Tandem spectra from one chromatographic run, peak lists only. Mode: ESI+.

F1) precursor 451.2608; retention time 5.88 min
130.068	856
132.046	3047
133.064	965
157.078	1472
158.062	3066
159.084	862
161.097	10000
162.101	1252
175.087	2881
183.124	897
203.108	1020
249.111	1855
352.157	1054
378.235	931

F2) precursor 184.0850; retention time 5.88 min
77.040	1682
78.044	1711
97.969	578
98.961	480
99.968	601
105.034	10000
106.039	1216
107.039	601
110.977	976
115.052	1366
116.108	533
126.984	653
140.004	548
155.078	548

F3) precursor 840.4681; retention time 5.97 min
119.085	1312
229.151	782
285.243	10000
286.247	1270
365.208	1001
366.216	850
408.248	1010
409.244	875
426.261	5415
427.264	1539
428.252	4087
429.249	858
437.191	5181
438.196	1926

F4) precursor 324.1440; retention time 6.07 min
167.062	6265
168.064	1298
175.148	641
181.076	1102
185.072	10000
186.075	1313
195.056	630
212.084	543
213.068	3083
214.072	543
247.075	700
278.019	641
280.146	4680
281.157	554

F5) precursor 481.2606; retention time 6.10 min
98.985	1219
110.073	951
172.096	1031
213.955	2539
226.943	1498
228.977	897
268.901	1041
306.911	978
311.259	2296
312.268	1022
324.907	825
445.153	843
447.184	852
481.262	10000

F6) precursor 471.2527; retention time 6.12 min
120.967	866
136.932	1388
195.005	1522
210.971	572
308.945	852
311.258	4336
312.261	722
351.251	1285
413.208	1843
429.173	1249
431.219	10000
432.220	945
447.184	5171
448.185	1312

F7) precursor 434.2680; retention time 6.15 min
87.047	10000
96.089	7627
133.088	7837
135.080	6597
137.138	6597
145.064	6909
159.087	7734
240.085	6909
249.166	8452
263.159	6802
267.177	7627
329.284	6699
369.076	8970
372.287	7012

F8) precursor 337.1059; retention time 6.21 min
81.076	1466
98.040	1405
130.977	1344
137.066	1527
144.091	1466
149.111	1527
155.090	1527
175.066	1466
210.085	1344
278.187	1365
319.212	1385
335.178	1588
335.215	1731
337.104	10000

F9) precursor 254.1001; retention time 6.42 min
81.071	1779
87.046	4260
88.048	1285
118.919	4788
136.931	10000
154.942	5898
172.097	1884
172.953	4436
190.960	2166
192.959	1532
194.972	1109
208.033	1285
210.972	3926
228.980	2166

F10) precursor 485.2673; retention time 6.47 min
120.966	1351
135.119	732
176.990	770
195.005	2136
311.261	2159
312.263	1495
325.274	3782
326.276	736
427.226	1635
443.186	743
445.235	10000
446.235	1469
461.198	2751
462.206	876

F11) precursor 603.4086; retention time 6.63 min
107.049	373
147.075	354
169.142	407
191.131	312
245.125	300
254.776	274
289.141	289
320.926	266
325.186	278
333.201	342
358.720	274
561.361	407
585.093	258
603.409	10000

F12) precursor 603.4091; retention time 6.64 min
110.069	235
245.119	218
305.723	239
325.235	218
327.195	222
339.284	229
357.178	311
358.724	222
381.661	229
435.651	259
502.738	239
512.173	235
562.402	232
603.410	10000

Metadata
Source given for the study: environmental samples
Instrument: maXis
Preparation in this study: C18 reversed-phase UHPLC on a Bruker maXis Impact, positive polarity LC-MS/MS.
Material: bacterial isolate
Setting: cave
Dataset: Cave Bacteria Metabolic Profiling
Keywords: Cave Bacteria
Accession: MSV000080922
